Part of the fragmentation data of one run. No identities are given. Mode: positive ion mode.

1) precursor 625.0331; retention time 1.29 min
strong (>30%): 622.0283 623.0303
medium (5-30%): 477.9888 540.0058 558.0132
weak (<5%): 393.9693 475.9920

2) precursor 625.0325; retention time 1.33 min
strong (>30%): 622.0276 623.0303
medium (5-30%): 477.9878 540.0054
weak (<5%): 541.0078 558.0152

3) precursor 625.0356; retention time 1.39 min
strong (>30%): 622.0285 623.0304
medium (5-30%): 477.9877 540.0048
weak (<5%): 393.9701

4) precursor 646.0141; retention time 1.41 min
strong (>30%): 644.0119
medium (5-30%): 219.0656 356.9178 378.8379 403.2137 449.5076 491.7962 502.8493 506.4669 539.9976

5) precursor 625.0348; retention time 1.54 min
strong (>30%): 622.0286 623.0309
medium (5-30%): 477.9883 540.0054 558.0145
weak (<5%): 393.9683

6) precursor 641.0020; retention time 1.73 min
strong (>30%): 602.0222
medium (5-30%): 184.9554 396.9427 449.2044 455.9940 462.5330 538.2438 560.8987 582.0204 620.0092

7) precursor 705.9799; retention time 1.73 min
strong (>30%): 602.0233 644.0076 705.9784
medium (5-30%): 425.2774 427.9792 474.4702 518.6153 582.0188 603.0237 622.0258

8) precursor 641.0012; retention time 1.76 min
strong (>30%): 540.0135 582.0099 602.0243
medium (5-30%): 95.1003 308.9375 407.9224 461.7252 465.2907 513.3495 518.0042

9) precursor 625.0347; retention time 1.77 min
strong (>30%): 622.0282 623.0303
medium (5-30%): 477.9897 540.0043 558.0133
weak (<5%): 393.9692 541.0069

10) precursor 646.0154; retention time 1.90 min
strong (>30%): 644.0090
medium (5-30%): 307.1299 339.2250 378.0219 391.9359 398.0800 446.0872 477.0415 520.1058 545.6581

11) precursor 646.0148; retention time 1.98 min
strong (>30%): 644.0129
medium (5-30%): 359.9253 427.8519 467.4976 471.3356 483.5249 504.7639 522.7819 553.9267 598.8931

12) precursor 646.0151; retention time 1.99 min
strong (>30%): 644.0098
medium (5-30%): 123.0758 317.8701 403.7409 450.0136 453.3728 479.3022 490.9325 525.7250 602.0157

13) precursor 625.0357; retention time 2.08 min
strong (>30%): 622.0278
medium (5-30%): 477.9875 540.0047 558.0150 623.0312

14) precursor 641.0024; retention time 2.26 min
strong (>30%): 602.0175
medium (5-30%): 172.0949 191.9611 329.0471 358.1132 533.6500 540.0058 542.0027 582.0238 637.9700

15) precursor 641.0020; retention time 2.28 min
strong (>30%): 517.9941 602.0170 603.0234 617.9664 622.0361
medium (5-30%): 168.0064 227.9405 327.0091 360.0195 477.9875

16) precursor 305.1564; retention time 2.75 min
strong (>30%): 305.1549
medium (5-30%): 112.9951 121.0813 148.0786 149.0139 183.0029 183.0352 186.9725 241.0828 259.0667

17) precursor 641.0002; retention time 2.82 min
strong (>30%): 602.0201
medium (5-30%): 183.9617 316.9303 372.9675 455.9857 471.8148 472.6789 495.1220 517.9965 637.9881

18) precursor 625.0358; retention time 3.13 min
strong (>30%): 622.0276 623.0300
medium (5-30%): 477.9879 540.0050 558.0145
weak (<5%): 541.0073

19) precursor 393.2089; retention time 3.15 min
strong (>30%): 393.2086
medium (5-30%): 103.0502 147.0184 149.0242 172.0976 203.9915 216.0336 311.1685 327.1677 347.1860

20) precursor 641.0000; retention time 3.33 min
strong (>30%): 602.0215
medium (5-30%): 226.9830 339.1603 518.0190 520.8723 538.0002 582.0212 603.0208 619.9588 622.0283

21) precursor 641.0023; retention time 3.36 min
strong (>30%): 602.0219
medium (5-30%): 172.0932 477.9937 512.8855 542.0093 562.0103 603.0224 617.9655 622.0229 637.9651

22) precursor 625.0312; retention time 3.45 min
strong (>30%): 622.0281 623.0307
medium (5-30%): 477.9888 540.0035 558.0152
weak (<5%): 393.9703 415.9719 475.9912

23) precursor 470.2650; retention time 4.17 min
strong (>30%): 345.1804 470.2669
medium (5-30%): 126.0929 166.0867 167.0980 249.1662 254.1004 285.1522 344.1735 346.1834

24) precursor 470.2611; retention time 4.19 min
strong (>30%): 345.1786 470.2614
medium (5-30%): 126.0878 166.0878 194.0817 197.1411 344.1694 346.1843 359.1635 413.4661

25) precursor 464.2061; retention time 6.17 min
strong (>30%): 464.2088
medium (5-30%): 133.9735 149.0925 185.1501 189.1618 299.1341 363.8359 376.1692 383.9830 439.8818

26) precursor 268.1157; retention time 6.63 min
strong (>30%): 98.9846
medium (5-30%): 80.9743 94.0640 100.9720 143.0060 169.0235 184.1155 185.0231 186.1172 192.0853

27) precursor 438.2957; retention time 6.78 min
strong (>30%): 266.2845 267.2871
medium (5-30%): 103.0523 164.9284 168.9355 220.0203 284.3016 314.2016 355.1886 364.2654

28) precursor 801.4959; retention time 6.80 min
strong (>30%): 801.4940
medium (5-30%): 115.9669 169.0854 195.0089 504.9338 536.2945 622.0296 678.0117 707.9625 723.2689

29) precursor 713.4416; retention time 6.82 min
strong (>30%): 713.4400
weak (<5%): 134.0887 159.9996 418.1897 419.9153 483.1449 502.9790 566.6438 589.1200 620.9583

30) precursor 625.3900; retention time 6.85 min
strong (>30%): 622.0288
medium (5-30%): 477.9891 540.0060 558.0140 623.0306 625.3917
weak (<5%): 393.9706 541.0073

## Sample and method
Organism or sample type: Rattus norvegicus
Instrument: maXis
Preparation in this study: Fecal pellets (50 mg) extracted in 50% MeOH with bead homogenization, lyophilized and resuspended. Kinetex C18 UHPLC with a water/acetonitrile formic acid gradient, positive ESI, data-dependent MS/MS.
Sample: method: C18 reverse-phase LC-MS/MS, positive polarity; material: feces
Project: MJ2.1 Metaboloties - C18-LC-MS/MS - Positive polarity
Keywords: MJ2.1 metabolites
